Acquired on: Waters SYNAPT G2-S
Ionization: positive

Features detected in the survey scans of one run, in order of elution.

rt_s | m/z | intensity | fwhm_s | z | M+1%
34 | 129.015 | 1.2e4 | 12 | - | -
34 | 144.993 | 6.9e3 | 17 | - | -
37 | 170.093 | 7.4e4 | 16 | - | -
37 | 130.087 | 5.8e3 | 29 | - | -
42 | 114.067 | 4.4e5 | 20 | - | -
42 | 160.097 | 1.5e5 | 20 | - | -
42 | 141.066 | 1.1e5 | 20 | - | -
42 | 118.087 | 3.8e4 | 17 | - | -
42 | 164.921 | 5.4e3 | 24 | - | -
46 | 144.103 | 2.0e6 | 17 | 1 | 6
46 | 212.103 | 3.1e4 | 17 | - | -
46 | 180.895 | 9.7e3 | 17 | - | -
46 | 156.077 | 9.2e3 | 17 | - | -
46 | 124.087 | 8.9e3 | 17 | - | -
46 | 196.869 | 8.1e3 | 17 | - | -
46 | 166.085 | 5.3e3 | 21 | - | -
46 | 349.110 | 5.2e3 | 12 | - | -
46 | 314.086 | 4.4e3 | 17 | - | -
46 | 182.058 | 3.6e3 | 25 | - | -
46 | 102.055 | 3.0e3 | 12 | - | -
46 | 197.053 | 2.8e3 | 12 | - | -
51 | 229.155 | 4.6e5 | 37 | - | -
51 | 153.066 | 5.4e4 | 22 | - | -
51 | 142.087 | 2.5e4 | 17 | - | -
51 | 144.066 | 1.6e4 | 17 | - | -
51 | 150.078 | 1.2e4 | 13 | - | -
51 | 182.080 | 8.7e3 | 29 | - | -
51 | 188.103 | 7.0e3 | 13 | - | -
51 | 230.990 | 6.8e3 | 17 | - | -
51 | 154.050 | 4.5e3 | 13 | - | -
51 | 217.155 | 4.3e3 | 20 | - | -
51 | 167.076 | 4.1e3 | 20 | - | -
51 | 217.130 | 4.0e3 | 13 | - | -
51 | 100.076 | 4.0e3 | 17 | - | -
51 | 128.071 | 3.8e3 | 24 | - | -
51 | 226.069 | 3.7e3 | 17 | - | -
51 | 341.047 | 3.3e3 | 13 | - | -
51 | 231.098 | 3.1e3 | 17 | - | -
51 | 125.071 | 3.0e3 | 29 | - | -
51 | 136.062 | 2.6e3 | 17 | - | -
